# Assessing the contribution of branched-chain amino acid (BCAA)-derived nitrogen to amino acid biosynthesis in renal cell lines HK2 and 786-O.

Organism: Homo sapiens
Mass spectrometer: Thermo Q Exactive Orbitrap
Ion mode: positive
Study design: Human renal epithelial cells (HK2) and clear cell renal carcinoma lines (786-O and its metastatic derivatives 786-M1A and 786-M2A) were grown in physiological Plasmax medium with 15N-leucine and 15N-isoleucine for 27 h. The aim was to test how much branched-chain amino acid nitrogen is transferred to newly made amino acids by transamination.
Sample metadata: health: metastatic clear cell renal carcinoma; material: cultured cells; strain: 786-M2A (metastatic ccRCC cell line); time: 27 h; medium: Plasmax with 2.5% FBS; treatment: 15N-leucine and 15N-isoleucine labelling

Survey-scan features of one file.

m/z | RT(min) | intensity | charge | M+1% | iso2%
388.216 | 1.73 | 2.9e5 | - | - | -
254.123 | 1.73 | 2.8e5 | - | - | -
319.135 | 1.73 | 2.7e5 | - | - | -
444.242 | 1.73 | 2.6e5 | - | - | -
341.179 | 1.73 | 2.5e5 | - | - | -
142.122 | 1.73 | 2.2e5 | - | - | -
400.216 | 1.73 | 2.2e5 | - | - | -
240.170 | 1.73 | 2.1e5 | - | - | -
356.190 | 1.73 | 1.9e5 | - | - | -
383.329 | 1.73 | 1.8e5 | - | - | -
234.133 | 1.73 | 1.7e5 | - | - | -
132.101 | 1.73 | 1.7e5 | - | - | -
328.159 | 1.75 | 1.1e6 | - | - | -
145.031 | 1.75 | 9.7e5 | - | - | -
226.128 | 1.75 | 8.6e5 | - | - | -
279.143 | 1.75 | 8.1e5 | - | - | -
192.068 | 1.75 | 7.8e5 | - | - | -
229.154 | 1.75 | 6.3e5 | - | - | -
167.086 | 1.75 | 5.9e5 | - | - | -
229.060 | 1.75 | 5.2e5 | - | - | -
296.169 | 1.75 | 5.1e5 | - | - | -
170.117 | 1.75 | 5.0e5 | - | - | -
231.083 | 1.75 | 4.8e5 | - | - | -
144.065 | 1.75 | 4.0e5 | - | - | -
116.052 | 1.75 | 3.6e5 | - | - | -
260.185 | 1.75 | 3.4e5 | - | - | -
103.039 | 1.75 | 2.5e5 | - | - | -
196.096 | 1.75 | 2.4e5 | - | - | -
257.148 | 1.75 | 2.4e5 | - | - | -
122.090 | 1.75 | 2.3e5 | - | - | -
228.122 | 1.75 | 2.3e5 | - | - | -
188.127 | 1.75 | 2.1e5 | - | - | -
430.378 | 1.75 | 1.7e5 | - | - | -
116.070 | 1.75 | 1.7e5 | - | - | -
246.133 | 1.75 | 1.5e5 | - | - | -
139.017 | 1.77 | 1.1e6 | - | - | -
398.340 | 1.77 | 8.8e5 | - | - | -
109.058 | 1.77 | 8.7e5 | - | - | -
367.334 | 1.77 | 5.5e5 | - | - | -
267.144 | 1.77 | 5.1e5 | - | - | -
247.166 | 1.77 | 3.4e5 | - | - | -
225.133 | 1.77 | 2.8e5 | - | - | -
304.211 | 1.77 | 2.3e5 | - | - | -
269.052 | 1.77 | 2.1e5 | - | - | -
100.080 | 1.77 | 1.6e5 | - | - | -
355.062 | 1.80 | 5.0e5 | - | - | -
172.096 | 1.80 | 3.8e5 | - | - | -
176.037 | 1.80 | 2.6e5 | - | - | -
101.107 | 1.80 | 2.2e5 | - | - | -
142.086 | 1.80 | 2.0e5 | - | - | -
128.107 | 1.80 | 2.0e5 | - | - | -
160.096 | 1.80 | 1.8e5 | - | - | -
216.122 | 1.80 | 1.1e5 | - | - | -
146.027 | 1.82 | 9.8e5 | - | - | -
98.984 | 1.82 | 7.4e5 | - | - | -
86.060 | 1.82 | 7.4e5 | - | - | -
151.096 | 1.82 | 6.9e5 | - | - | -
194.117 | 1.82 | 6.6e5 | - | - | -
97.991 | 1.82 | 5.4e5 | - | - | -
271.073 | 1.82 | 5.3e5 | - | - | -
180.044 | 1.82 | 3.5e5 | - | - | -
158.081 | 1.82 | 3.2e5 | - | - | -
125.071 | 1.82 | 2.9e5 | - | - | -
154.086 | 1.82 | 1.9e5 | - | - | -
217.069 | 1.82 | 1.6e5 | - | - | -
89.071 | 1.82 | 1.5e5 | - | - | -
115.123 | 1.82 | 1.4e5 | - | - | -
305.123 | 1.84 | 4.5e5 | - | - | -
244.153 | 1.84 | 4.2e5 | - | - | -
212.086 | 1.84 | 2.4e5 | - | - | -
232.040 | 1.84 | 2.2e5 | - | - | -
215.093 | 1.84 | 1.8e5 | - | - | -
127.086 | 1.84 | 1.8e5 | - | - | -
142.116 | 1.84 | 1.7e5 | - | - | -
202.179 | 1.84 | 1.6e5 | - | - | -
226.106 | 1.84 | 1.1e5 | - | - | -
143.039 | 1.84 | 9.8e4 | - | - | -
264.081 | 1.84 | 8.6e4 | - | - | -
235.075 | 1.84 | 8.6e4 | - | - | -
184.096 | 1.86 | 5.4e5 | - | - | -
453.186 | 1.86 | 4.8e5 | - | - | -
324.090 | 1.86 | 4.0e5 | - | - | -
100.075 | 1.86 | 4.0e5 | - | - | -
258.073 | 1.86 | 3.8e5 | - | - | -
125.107 | 1.86 | 2.7e5 | - | - | -
221.115 | 1.86 | 2.5e5 | - | - | -
386.377 | 1.86 | 2.4e5 | - | - | -
196.063 | 1.86 | 2.0e5 | - | - | -
244.117 | 1.86 | 1.8e5 | - | - | -
122.081 | 1.86 | 1.7e5 | - | - | -
155.129 | 1.86 | 1.4e5 | - | - | -
102.074 | 1.86 | 1.3e5 | - | - | -
212.062 | 1.86 | 1.3e5 | - | - | -
188.211 | 1.86 | 1.1e5 | - | - | -
144.992 | 1.86 | 9.1e4 | - | - | -
193.094 | 1.88 | 5.5e5 | - | - | -
198.087 | 1.88 | 3.1e5 | - | - | -
123.040 | 1.88 | 2.8e5 | - | - | -
309.202 | 1.88 | 1.9e5 | - | - | -
274.164 | 1.88 | 1.6e5 | - | - | -
165.075 | 1.88 | 1.5e5 | - | - | -
146.081 | 1.88 | 1.4e5 | - | - | -
385.345 | 1.88 | 1.4e5 | - | - | -
245.149 | 1.88 | 1.3e5 | - | - | -
203.222 | 1.88 | 1.2e5 | - | - | -
220.205 | 1.88 | 1.1e5 | - | - | -
145.097 | 1.88 | 1.0e5 | - | - | -
275.102 | 1.90 | 3.3e5 | - | - | -
245.094 | 1.90 | 2.8e5 | - | - | -
315.158 | 1.90 | 2.7e5 | - | - | -
139.050 | 1.90 | 2.5e5 | - | - | -
128.070 | 1.90 | 2.2e5 | - | - | -
365.319 | 1.90 | 1.5e5 | - | - | -
443.321 | 1.90 | 1.4e5 | - | - | -
158.096 | 1.90 | 1.2e5 | - | - | -
381.314 | 1.90 | 1.2e5 | - | - | -
155.046 | 1.90 | 1.1e5 | - | - | -
103.086 | 1.90 | 1.0e5 | - | - | -
117.091 | 1.90 | 1.0e5 | - | - | -
178.107 | 1.90 | 1.0e5 | - | - | -
318.899 | 1.90 | 9.8e4 | - | - | -
445.163 | 1.92 | 2.8e5 | - | - | -
344.033 | 1.92 | 2.5e5 | - | - | -
213.093 | 1.92 | 2.4e5 | - | - | -
276.179 | 1.92 | 2.3e5 | - | - | -
90.091 | 1.92 | 2.0e5 | - | - | -
182.102 | 1.92 | 2.0e5 | - | - | -
187.057 | 1.92 | 1.9e5 | - | - | -
101.115 | 1.92 | 1.6e5 | - | - | -
191.048 | 1.92 | 1.3e5 | - | - | -
189.073 | 1.92 | 1.2e5 | - | - | -
325.121 | 1.92 | 1.1e5 | - | - | -
160.180 | 1.92 | 1.0e5 | - | - | -
237.169 | 1.92 | 9.6e4 | - | - | -
137.983 | 1.92 | 8.9e4 | - | - | -
146.165 | 1.95 | 8.8e5 | - | - | -
157.169 | 1.95 | 7.9e5 | - | - | -
202.921 | 1.95 | 2.3e5 | - | - | -
106.086 | 1.95 | 1.7e5 | - | - | -
268.892 | 1.95 | 1.7e5 | - | - | -
129.138 | 1.95 | 1.2e5 | - | - | -
114.127 | 1.95 | 9.8e4 | - | - | -
129.077 | 1.95 | 9.7e4 | - | - | -
261.241 | 1.95 | 8.9e4 | - | - | -
88.050 | 1.95 | 8.4e4 | - | - | -
164.066 | 1.97 | 2.5e5 | - | - | -
112.120 | 1.97 | 1.2e5 | - | - | -
308.885 | 1.97 | 1.1e5 | - | - | -
91.054 | 1.97 | 1.0e5 | - | - | -
231.083 | 1.99 | 9.1e4 | - | - | -
185.128 | 2.01 | 7.1e5 | 1 | 12 | -
298.273 | 2.01 | 5.8e5 | 1 | 21 | -
221.138 | 2.01 | 1.0e5 | - | - | -
122.090 | 2.01 | 9.7e4 | - | - | -
260.148 | 2.01 | 8.3e4 | - | - | -
253.154 | 2.03 | 7.8e5 | - | - | -
282.278 | 2.03 | 4.5e5 | - | - | -
273.090 | 2.03 | 2.7e5 | - | - | -
219.112 | 2.03 | 2.4e5 | - | - | -
168.122 | 2.03 | 2.4e5 | - | - | -
202.085 | 2.03 | 1.0e5 | - | - | -
114.066 | 2.03 | 9.3e4 | - | - | -
254.993 | 2.03 | 9.2e4 | - | - | -
98.984 | 2.05 | 6.2e5 | - | - | -
346.030 | 2.07 | 2.4e5 | - | - | -
275.135 | 2.07 | 1.7e5 | - | - | -
322.270 | 2.07 | 1.3e5 | - | - | -
299.109 | 2.07 | 9.2e4 | - | - | -
208.133 | 2.09 | 2.0e5 | - | - | -
286.273 | 2.09 | 1.1e5 | - | - | -
104.107 | 2.09 | 1.1e5 | - | - | -
130.086 | 2.11 | 3.6e5 | - | - | -
110.060 | 2.11 | 2.3e5 | - | - | -
272.257 | 2.11 | 1.8e5 | - | - | -
283.281 | 2.11 | 8.7e4 | - | - | -
269.052 | 2.14 | 1.3e5 | - | - | -
253.053 | 2.16 | 1.4e5 | - | - | -
335.024 | 2.16 | 9.2e4 | - | - | -
176.037 | 2.16 | 8.7e4 | - | - | -
181.107 | 2.16 | 8.7e4 | - | - | -
311.237 | 2.16 | 8.3e4 | - | - | -
298.096 | 2.18 | 7.2e5 | - | - | -
299.092 | 2.18 | 1.9e5 | - | - | -
98.984 | 2.20 | 5.6e5 | - | - | -
188.066 | 2.20 | 1.1e5 | - | - | -
340.881 | 2.20 | 9.1e4 | - | - | -
231.072 | 2.22 | 1.8e5 | - | - | -
170.092 | 2.22 | 9.0e4 | - | - | -
222.121 | 2.22 | 8.4e4 | - | - | -
196.063 | 2.22 | 8.4e4 | - | - | -
167.092 | 2.24 | 2.0e5 | - | - | -
304.299 | 2.24 | 8.4e4 | - | - | -
168.945 | 2.26 | 2.1e5 | - | - | -
234.917 | 2.30 | 4.2e5 | - | - | -
274.909 | 2.30 | 2.2e5 | - | - | -
144.927 | 2.30 | 1.3e5 | - | - | -
250.987 | 2.35 | 1.5e5 | - | - | -
103.955 | 2.37 | 2.6e5 | - | - | -
277.198 | 2.39 | 1.2e5 | - | - | -
333.188 | 2.39 | 8.9e4 | - | - | -
